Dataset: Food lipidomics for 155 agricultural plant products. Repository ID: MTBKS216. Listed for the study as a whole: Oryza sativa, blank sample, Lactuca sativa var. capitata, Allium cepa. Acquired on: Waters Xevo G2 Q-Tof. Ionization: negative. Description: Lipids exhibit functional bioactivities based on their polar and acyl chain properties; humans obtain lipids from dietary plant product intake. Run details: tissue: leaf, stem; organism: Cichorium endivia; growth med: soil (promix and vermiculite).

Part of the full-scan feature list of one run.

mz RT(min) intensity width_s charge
976.716 5.46 2.1e2 3 -
150.069 5.46 2.0e2 7 -
974.726 5.46 5.8e2 6 -
750.624 5.46 4.7e2 3 -
804.599 5.46 3.5e2 5 -
672.481 5.46 3.0e2 6 -
858.620 5.46 2.2e2 10 -
1000.726 5.47 6.4e2 6 -
1001.745 5.47 6.3e2 5 -
844.607 5.47 2.8e2 8 -
515.446 5.47 2.0e2 3 -
1000.746 5.48 5.3e2 5 -
783.588 5.48 5.0e2 6 1
801.598 5.48 3.7e2 8 -
699.496 5.48 2.3e2 7 -
896.651 5.48 2.1e2 3 -
871.642 5.48 2.1e2 7 -
158.978 5.49 7.2e2 6 -
954.653 5.49 4.6e2 2 -
797.604 5.49 3.1e2 6 -
886.649 5.49 2.3e2 7 -
546.467 5.49 1.9e2 3 -
562.491 5.49 1.7e2 3 -
124.055 5.49 1.6e2 6 -
869.607 5.51 6.7e2 4 -
1014.587 5.51 2.5e2 7 -
1452.012 5.52 6.1e2 4 -
995.579 5.52 5.5e2 5 1
1011.563 5.52 3.0e2 7 -
1454.016 5.52 2.6e2 5 1
1016.557 5.52 2.2e2 7 -
992.548 5.57 4.4e2 7 -
990.487 5.57 4.1e2 9 -
195.813 5.57 3.8e2 3 -
571.492 5.57 3.5e2 7 -
958.551 5.57 3.4e2 5 -
1022.572 5.57 3.0e2 6 -
1030.573 5.57 1.6e2 6 -
1010.559 5.59 2.7e2 4 -
1021.567 5.59 2.1e2 6 -
